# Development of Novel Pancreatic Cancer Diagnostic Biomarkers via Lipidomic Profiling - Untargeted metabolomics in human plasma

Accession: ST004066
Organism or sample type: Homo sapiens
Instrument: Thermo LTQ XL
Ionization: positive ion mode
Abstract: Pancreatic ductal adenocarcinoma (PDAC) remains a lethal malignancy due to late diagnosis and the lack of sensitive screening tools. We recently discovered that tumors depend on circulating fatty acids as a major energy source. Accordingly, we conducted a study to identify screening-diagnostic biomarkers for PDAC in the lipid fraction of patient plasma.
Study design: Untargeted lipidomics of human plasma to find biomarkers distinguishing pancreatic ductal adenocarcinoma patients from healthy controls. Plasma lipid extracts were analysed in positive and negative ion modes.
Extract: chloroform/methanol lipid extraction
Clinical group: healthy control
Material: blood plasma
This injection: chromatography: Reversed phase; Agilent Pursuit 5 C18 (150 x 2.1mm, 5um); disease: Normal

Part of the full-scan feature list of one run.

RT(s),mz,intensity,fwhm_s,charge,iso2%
713,199.169,4.3e5,328,-,-
725,185.092,3.7e5,9,-,-
733,287.312,7.0e5,6,-,-
739,287.298,7.2e5,4,-,-
746,413.265,3.4e5,6,-,-
757,122.125,5.0e5,88,-,-
760,367.334,6.1e5,12,-,-
767,413.265,3.6e5,4,-,-
768,304.247,3.5e5,24,-,-
769,260.192,3.1e5,6,-,-
772,135.101,3.1e5,3,-,-
779,413.265,3.9e5,24,-,-
779,260.192,3.3e5,14,-,-
793,260.192,3.1e5,5,-,-
796,304.247,3.3e5,11,-,-
804,534.528,4.0e5,8,-,-
807,533.525,1.3e6,15,-,-
812,304.247,4.0e5,9,-,-
817,287.221,4.3e5,270,-,-
824,122.125,4.6e5,66,-,-
847,260.192,3.3e5,5,-,-
851,304.247,3.7e5,24,-,-
870,304.247,3.9e5,6,-,-
870,260.192,3.6e5,10,-,-
874,122.125,4.6e5,8,-,-
878,304.247,3.8e5,7,-,-
879,301.140,1.0e7,296,-,-
882,413.265,4.9e5,111,-,-
888,304.247,3.6e5,23,-,-
921,143.045,3.0e5,4,-,-
929,369.350,7.0e5,41,-,-
933,143.045,3.2e5,16,-,-
944,304.248,3.1e5,3,-,-
964,413.265,4.9e5,90,-,-
964,122.125,4.8e5,103,-,-
971,304.247,3.5e5,8,-,-
972,302.143,1.7e6,115,-,-
972,309.203,8.1e5,113,-,-
975,260.192,3.5e5,5,-,-
983,260.193,3.4e5,5,-,-
988,209.051,9.6e5,494,-,-
1018,143.045,3.3e5,9,-,-
1019,185.092,5.1e5,305,-,-
1037,195.035,5.8e5,23,-,-
1043,466.533,1.1e6,13,-,-
1049,135.101,5.1e5,16,-,-
1050,281.171,1.9e6,427,-,-
1051,83.046,4.3e6,10,-,-
1051,226.951,3.0e6,7,-,-
1051,90.976,2.8e6,8,-,-
1051,158.963,2.7e6,8,-,-
1051,157.083,1.1e6,57,-,-
1051,118.122,7.3e5,5,-,-
1054,104.115,8.3e5,18,-,-
1060,189.097,3.3e7,9,1,15
1060,205.074,2.9e7,10,1,-
1060,145.017,2.4e7,10,-,-
1060,129.039,7.4e6,9,-,-
1060,161.065,6.6e6,9,-,-
1060,259.021,3.0e6,2,-,-
1060,177.043,2.6e6,10,-,-
1060,147.050,1.4e6,2,-,-
1060,191.022,4.4e6,9,-,-
1060,274.974,1.6e6,7,-,-
1060,303.077,1.4e6,3,-,-
1063,191.083,3.4e6,2,-,-
1065,121.122,3.8e7,24,-,-
1066,83.046,8.3e5,95,-,-
1068,191.022,1.2e6,7,-,-
1071,121.122,4.3e7,13,-,-
1092,121.122,4.2e7,11,-,-
1092,260.192,5.6e5,6,-,-
1102,316.308,5.5e5,7,-,-
1104,260.192,5.7e5,2,-,-
1109,316.308,5.8e5,3,-,-
1112,121.122,4.5e7,23,-,-
1117,260.192,5.4e5,8,-,-
1124,260.192,5.6e5,6,-,-
1141,121.122,4.5e7,20,-,-
1146,260.192,5.4e5,6,-,-
1152,260.192,5.8e5,2,-,-
1153,62.068,6.4e5,3,-,-
1165,83.046,6.7e5,4,-,-
1172,260.192,6.2e5,15,-,-
1186,260.192,6.9e5,14,-,-
1193,302.143,6.1e5,2,-,-
